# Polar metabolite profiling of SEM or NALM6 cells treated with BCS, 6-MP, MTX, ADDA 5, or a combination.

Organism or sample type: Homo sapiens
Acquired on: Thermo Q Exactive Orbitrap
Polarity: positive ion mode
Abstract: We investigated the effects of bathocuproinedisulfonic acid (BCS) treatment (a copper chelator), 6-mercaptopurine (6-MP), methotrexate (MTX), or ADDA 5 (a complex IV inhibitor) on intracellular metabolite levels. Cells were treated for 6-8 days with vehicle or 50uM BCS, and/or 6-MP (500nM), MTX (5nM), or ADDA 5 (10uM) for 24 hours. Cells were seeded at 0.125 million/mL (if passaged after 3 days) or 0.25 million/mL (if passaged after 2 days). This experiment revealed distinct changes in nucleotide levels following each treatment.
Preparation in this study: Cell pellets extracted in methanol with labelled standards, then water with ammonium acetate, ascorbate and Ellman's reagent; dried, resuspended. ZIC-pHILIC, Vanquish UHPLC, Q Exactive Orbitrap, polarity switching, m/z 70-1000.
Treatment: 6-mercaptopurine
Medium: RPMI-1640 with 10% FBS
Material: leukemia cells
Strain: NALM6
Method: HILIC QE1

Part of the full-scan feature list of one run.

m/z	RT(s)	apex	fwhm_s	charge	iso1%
270.116	229	1.1e5	11	-	-
239.148	229	9.9e4	17	-	-
301.089	229	9.8e4	13	-	-
380.167	231	7.7e5	129	-	-
419.964	231	4.5e5	76	-	-
286.091	231	3.6e5	29	-	-
137.059	231	2.8e5	11	-	-
283.078	231	2.7e5	113	-	-
238.089	231	2.3e5	33	-	-
190.049	231	2.1e5	282	-	-
251.185	231	1.7e5	35	-	-
152.107	231	1.5e5	24	-	-
136.112	231	1.5e5	91	-	-
266.113	231	1.4e5	33	-	-
244.088	231	1.3e5	17	-	-
298.111	231	1.3e5	29	-	-
356.167	231	1.1e5	33	-	-
147.055	231	1.0e5	11	-	-
128.101	232	7.3e5	25	-	-
114.066	232	6.4e5	22	-	-
434.934	232	6.2e5	86	-	-
146.044	232	2.9e5	13	-	-
118.088	232	2.4e5	11	-	-
103.054	232	2.2e5	24	-	-
150.127	232	1.8e5	48	-	-
135.055	232	1.8e5	44	-	-
338.341	232	1.7e5	79	-	-
191.066	232	1.6e5	25	-	-
158.089	232	1.5e5	21	-	-
242.113	232	1.3e5	21	-	-
123.100	232	1.1e5	11	-	-
113.107	232	1.0e5	17	-	-
149.059	234	1.0e5	19	-	-
134.060	235	9.2e4	13	-	-
256.046	239	8.4e5	6	-	-
162.055	239	8.1e5	25	-	-
112.039	239	6.5e5	24	-	-
111.081	239	6.0e5	25	-	-
244.081	239	4.3e5	62	-	-
212.102	239	3.6e5	21	-	-
294.054	239	3.6e5	13	-	-
118.065	239	3.0e5	30	-	-
309.064	239	2.9e5	13	-	-
352.320	239	2.2e5	123	-	-
136.087	239	1.9e5	10	-	-
352.017	239	1.9e5	68	-	-
225.069	239	1.6e5	51	-	-
382.999	239	1.6e5	62	-	-
304.102	239	1.6e5	62	-	-
184.108	239	1.6e5	33	-	-
317.134	239	1.5e5	19	-	-
452.021	239	1.5e5	52	-	-
254.065	239	1.4e5	14	-	-
127.039	239	1.4e5	21	-	-
791.966	239	1.4e5	13	-	-
200.055	239	1.3e5	14	-	-
255.061	239	1.2e5	13	-	-
150.026	239	1.2e5	54	-	-
581.009	239	1.2e5	10	-	-
214.082	239	1.1e5	11	-	-
131.085	239	1.0e5	60	-	-
276.107	239	1.0e5	13	-	-
272.076	240	2.2e5	21	-	-
612.999	240	2.0e5	68	-	-
201.050	240	1.6e5	11	-	-
344.097	240	1.0e5	32	-	-
284.069	242	5.3e5	73	-	-
401.985	242	1.2e5	41	-	-
82.052	243	9.3e5	6	-	-
291.118	243	6.2e5	17	-	-
203.055	243	2.2e5	59	-	-
283.038	243	1.3e5	16	-	-
174.127	243	1.2e5	24	-	-
113.034	243	1.2e5	37	-	-
720.587	243	1.0e5	19	-	-
110.071	243	9.5e4	11	-	-
380.964	243	9.5e4	21	-	-
273.119	245	6.0e5	21	-	-
280.100	245	1.2e5	24	-	-
212.164	245	8.4e4	6	-	-
424.026	247	1.8e5	56	-	-
502.243	247	1.6e5	40	-	-
140.070	247	1.3e5	46	-	-
561.074	247	8.6e4	10	-	-
254.125	248	2.2e5	17	-	-
201.076	248	1.9e5	14	-	-
108.044	248	1.3e5	13	-	-
362.973	248	1.2e5	48	-	-
796.619	248	9.4e4	33	-	-
211.053	248	9.0e4	17	-	-
202.084	250	1.7e5	24	-	-
830.903	250	9.7e4	19	-	-
124.082	251	8.0e5	17	-	-
166.050	251	7.4e5	22	-	-
124.082	251	5.3e5	14	-	-
126.087	251	1.8e5	13	-	-
257.095	251	1.3e5	19	-	-
355.005	251	9.9e4	10	-	-
85.039	253	6.7e5	16	-	-
185.055	253	5.3e5	17	-	-
377.984	253	2.3e5	51	-	-
185.063	253	2.2e5	24	-	-
228.232	253	1.4e5	57	-	-
161.082	253	1.1e5	33	-	-
211.169	253	1.1e5	32	-	-
152.058	253	1.1e5	11	-	-
271.038	254	5.3e5	29	-	-
351.010	254	4.5e5	70	-	-
124.123	254	3.4e5	27	-	-
172.141	254	1.2e5	25	-	-
126.066	254	1.2e5	56	-	-
199.144	254	1.1e5	19	-	-
247.093	256	1.1e5	14	-	-
544.032	258	2.7e5	22	-	-
380.984	258	2.6e5	87	-	-
226.070	258	2.2e5	32	-	-
282.054	258	1.1e5	35	-	-
184.084	258	8.9e4	8	-	-
202.094	259	4.1e5	21	-	-
158.044	259	3.9e5	14	-	-
186.066	259	2.9e5	13	-	-
186.084	259	2.8e5	13	-	-
330.081	259	1.6e5	22	-	-
202.108	259	1.5e5	6	-	-
182.044	259	1.4e5	52	-	-
181.990	259	1.4e5	54	-	-
610.983	259	1.1e5	64	-	-
336.326	259	1.1e5	41	-	-
142.073	259	1.0e5	19	-	-
335.106	259	9.7e4	17	-	-
355.113	259	9.0e4	14	-	-
122.060	261	9.2e5	14	-	-
398.010	261	1.7e5	56	-	-
430.000	261	1.3e5	49	-	-
172.133	261	1.1e5	22	-	-
282.115	261	1.1e5	56	-	-
147.055	261	1.0e5	10	-	-
257.022	261	7.6e4	11	-	-
438.043	261	7.5e4	10	-	-
125.092	262	2.1e5	17	-	-
316.102	262	1.5e5	52	-	-
217.090	262	9.0e4	11	-	-
395.994	264	4.2e5	134	-	-
124.093	264	4.1e5	16	-	-
204.122	264	3.2e5	19	-	-
286.139	264	2.1e5	43	-	-
212.072	264	2.0e5	11	-	-
124.096	264	2.0e5	35	-	-
109.052	264	1.9e5	13	-	-
185.083	264	1.5e5	8	-	-
121.069	264	1.5e5	25	-	-
346.978	264	1.4e5	48	-	-
138.122	264	1.3e5	29	-	-
282.132	264	1.2e5	16	-	-
193.158	264	9.4e4	21	-	-
364.989	266	9.3e5	56	1	26
367.005	266	4.0e5	65	-	-
148.086	266	3.7e5	10	-	-
241.063	266	3.5e5	6	-	-
184.006	266	2.6e5	24	-	-
274.103	266	2.5e5	40	-	-
317.134	266	1.6e5	10	-	-
270.315	266	1.6e5	41	-	-
304.051	266	1.4e5	54	-	-
97.076	266	1.4e5	24	-	-
479.032	266	1.3e5	21	-	-
348.994	266	1.1e5	22	-	-
110.071	266	9.4e4	13	-	-
395.971	267	2.6e5	51	-	-
406.015	267	2.4e5	44	-	-
581.009	267	1.3e5	33	-	-
227.077	267	1.1e5	8	-	-
174.127	267	1.1e5	29	-	-
254.084	267	8.4e4	21	-	-
200.164	267	7.5e4	14	-	-
276.107	269	7.5e4	16	-	-
174.089	270	1.4e5	21	-	-
292.113	270	1.2e5	19	-	-
237.163	270	8.5e4	17	-	-
379.976	272	4.2e5	57	-	-
139.074	272	3.8e5	17	-	-
163.097	272	3.4e5	14	-	-
413.968	272	1.7e5	56	-	-
238.082	274	4.1e5	25	-	-
413.976	275	4.3e5	73	-	-
187.180	275	3.8e5	13	-	-
89.997	275	2.4e5	21	-	-
89.995	275	1.8e5	73	-	-
396.979	275	1.1e5	17	-	-
253.081	275	7.1e4	10	-	-
266.088	277	2.7e5	32	-	-
528.073	277	1.3e5	33	-	-
380.964	277	1.1e5	17	-	-
103.500	277	8.1e4	14	-	-
188.055	278	6.0e5	24	-	-
414.034	278	3.3e5	67	-	-
179.063	278	1.7e5	98	-	-
158.190	278	1.6e5	16	-	-
82.052	280	5.3e5	17	-	-
144.982	280	5.1e5	29	-	-
413.982	280	4.2e5	64	-	-
413.021	280	2.7e5	43	-	-
146.980	280	2.1e5	30	-	-
134.106	280	1.0e5	10	-	-
326.105	280	9.1e4	14	-	-
442.036	280	8.8e4	19	-	-
213.159	280	7.8e4	8	-	-
126.087	283	1.3e5	16	-	-
384.085	286	7.0e5	11	-	-
323.087	286	6.5e5	10	-	-
345.086	286	5.1e5	8	-	-
332.097	286	4.7e5	16	-	-
127.050	286	4.6e5	11	-	-
348.064	286	4.0e5	11	-	-
522.081	286	3.6e5	8	-	-
438.091	286	2.1e5	6	-	-
267.097	286	1.3e5	16	-	-
358.124	288	7.1e5	19	-	-
341.097	288	6.9e5	10	-	-
215.066	288	6.3e5	13	-	-
398.976	288	6.1e5	10	-	-
454.054	288	5.2e5	10	-	-
385.087	288	4.4e5	11	-	-
269.076	288	4.2e5	11	-	-
227.066	288	4.0e5	22	-	-
241.081	288	3.7e5	14	-	-
242.065	288	3.6e5	11	-	-
561.073	288	3.0e5	11	-	-
550.075	288	2.6e5	10	-	-
356.108	288	2.6e5	10	-	-
413.082	288	2.4e5	8	-	-
420.048	288	2.0e5	6	-	-
493.119	288	1.9e5	8	-	-
350.107	288	1.7e5	6	-	-
258.060	288	1.5e5	17	-	-
389.118	288	1.4e5	11	-	-
188.091	288	1.3e5	53	-	-
223.071	288	1.2e5	24	-	-
338.097	288	1.2e5	8	-	-
166.071	288	1.2e5	37	-	-
301.048	289	8.2e5	14	-	-
385.069	289	7.6e5	59	-	-
229.081	289	6.9e5	14	-	-
316.065	289	5.5e5	11	-	-
272.087	289	4.9e5	22	-	-
317.097	289	4.1e5	13	-	-
154.061	289	3.8e5	27	-	-
233.113	289	3.0e5	17	-	-
325.102	289	2.7e5	32	-	-
335.015	289	2.7e5	76	-	-
354.081	289	2.6e5	10	-	-
199.983	289	2.1e5	22	-	-
452.038	289	2.1e5	8	-	-
591.084	289	1.9e5	11	-	-
299.086	289	1.8e5	13	-	-
394.070	289	1.7e5	24	-	-
399.102	289	1.5e5	14	-	-
189.065	289	1.3e5	10	-	-
421.334	289	1.1e5	49	-	-
319.020	291	5.3e5	11	-	-
138.115	291	5.0e5	43	-	-
85.076	291	4.5e5	13	-	-
244.093	291	4.4e5	21	-	-
361.123	291	4.4e5	32	-	-
387.103	291	3.8e5	19	-	-
277.102	291	3.3e5	14	-	-
162.076	291	3.3e5	40	-	-
112.087	291	3.2e5	13	-	-
260.076	291	3.2e5	38	-	-
72.068	291	3.2e5	16	-	-
526.021	291	2.9e5	8	-	-
206.066	291	2.6e5	56	-	-
89.071	291	2.1e5	16	-	-
317.133	291	2.0e5	29	-	-
357.092	291	1.8e5	16	-	-
305.097	291	1.8e5	11	-	-
103.086	291	1.7e5	21	-	-
196.108	291	1.7e5	37	-	-
371.107	291	1.6e5	10	-	-
217.118	291	1.5e5	22	-	-
209.092	291	1.5e5	62	-	-
200.055	291	1.4e5	41	-	-
260.123	291	1.3e5	50	-	-
91.107	291	1.2e5	14	-	-
191.066	291	1.2e5	21	-	-
302.086	291	1.2e5	25	-	-
187.071	293	3.5e5	25	-	-
379.046	293	3.3e5	14	-	-
219.097	293	2.7e5	62	-	-
303.118	293	2.1e5	40	-	-
258.097	293	1.3e5	27	-	-
345.129	293	1.2e5	27	-	-
167.045	293	1.2e5	17	-	-
352.123	293	1.1e5	29	-	-
373.123	293	1.0e5	33	-	-
460.041	294	8.1e5	11	-	-
331.113	294	5.9e5	58	-	-
190.070	294	5.4e5	18	-	-
299.123	294	5.1e5	19	-	-
810.598	294	3.3e5	16	-	-
396.198	294	3.2e5	61	-	-
297.134	294	2.6e5	58	-	-
734.568	294	2.6e5	34	-	-
239.138	294	2.3e5	22	-	-
228.097	294	2.2e5	24	-	-
812.613	294	1.9e5	19	-	-
419.112	294	1.8e5	27	-	-
257.113	294	1.8e5	46	-	-
338.156	294	1.7e5	35	-	-
744.588	294	1.6e5	16	-	-
359.126	294	1.6e5	19	-	-
808.582	294	1.5e5	10	-	-
350.080	294	1.5e5	38	-	-
239.148	294	1.5e5	66	-	-
448.232	294	1.5e5	35	-	-
251.102	294	1.4e5	30	-	-
283.038	294	1.4e5	24	-	-
167.038	294	1.4e5	11	-	-
746.567	294	1.3e5	18	-	-
301.089	294	1.3e5	49	-	-
247.092	294	1.3e5	27	-	-
386.072	294	1.3e5	22	-	-
256.081	294	1.3e5	67	-	-
303.082	294	1.2e5	59	-	-
136.087	294	1.0e5	14	-	-
292.102	294	1.0e5	10	-	-
217.082	296	5.7e5	46	-	-
227.102	296	4.9e5	19	-	-
140.034	296	4.8e5	18	-	-
312.114	296	4.2e5	85	-	-
130.061	296	3.2e5	45	-	-
506.256	296	3.1e5	38	-	-
245.113	296	2.9e5	22	-	-
746.603	296	2.8e5	33	1	59
203.061	296	2.4e5	121	-	-
445.177	296	2.3e5	35	-	-
200.102	296	2.3e5	42	-	-
784.583	296	2.2e5	21	-	-
314.134	296	2.0e5	35	-	-
437.079	296	1.9e5	29	-	-
76.039	296	1.8e5	69	-	-
101.034	296	1.8e5	84	-	-
296.097	296	1.7e5	24	-	-
768.587	296	1.6e5	14	-	-
251.185	296	1.6e5	78	-	-
280.100	296	1.5e5	78	-	-
759.571	296	1.5e5	14	-	-
198.185	296	1.4e5	22	-	-
326.105	296	1.3e5	16	-	-
254.084	296	1.3e5	18	-	-
145.060	296	1.3e5	11	-	-
330.336	296	1.2e5	61	-	-
521.196	296	1.2e5	18	-	-
102.091	296	1.2e5	54	-	-
144.080	296	1.0e5	14	-	-
720.587	296	9.5e4	11	-	-
86.060	297	6.4e5	30	-	-
155.068	297	4.9e5	21	-	-
233.065	297	2.7e5	66	-	-
163.071	297	2.4e5	16	-	-
215.055	297	2.1e5	53	-	-
276.195	297	1.9e5	22	-	-
467.090	297	1.6e5	16	-	-
221.084	297	1.3e5	58	-	-
185.044	297	1.3e5	35	-	-
164.055	297	1.2e5	13	-	-
198.104	299	1.4e5	18	-	-
305.133	299	1.4e5	51	-	-
156.077	299	1.2e5	6	-	-
358.367	301	4.0e5	78	-	-
253.079	301	2.9e5	21	-	-
852.887	301	2.5e5	32	-	-
152.034	301	2.1e5	40	-	-
146.060	301	2.1e5	14	-	-
137.045	301	2.0e5	14	-	-
118.065	301	2.0e5	30	-	-
356.167	301	1.5e5	67	-	-
362.107	301	1.3e5	29	-	-
212.164	301	1.2e5	29	-	-
173.055	302	8.3e5	30	-	-
158.068	302	4.4e5	21	-	-
124.096	302	3.3e5	11	-	-
124.039	302	3.1e5	29	-	-
216.074	302	2.5e5	14	-	-
140.044	302	2.1e5	13	-	-
811.602	302	1.7e5	22	-	-
195.037	302	1.7e5	29	-	-
107.060	302	1.2e5	35	-	-
368.424	302	1.1e5	30	-	-
215.130	302	9.4e4	11	-	-
172.067	304	4.5e5	16	-	-
104.053	304	3.2e5	18	-	-
166.053	304	2.4e5	13	-	-
109.063	305	5.8e5	19	-	-
366.075	305	4.1e5	45	-	-
286.103	305	4.1e5	35	-	-
375.103	305	2.5e5	27	-	-
216.095	305	2.3e5	22	-	-
320.060	305	1.9e5	21	-	-
237.086	305	1.9e5	24	-	-
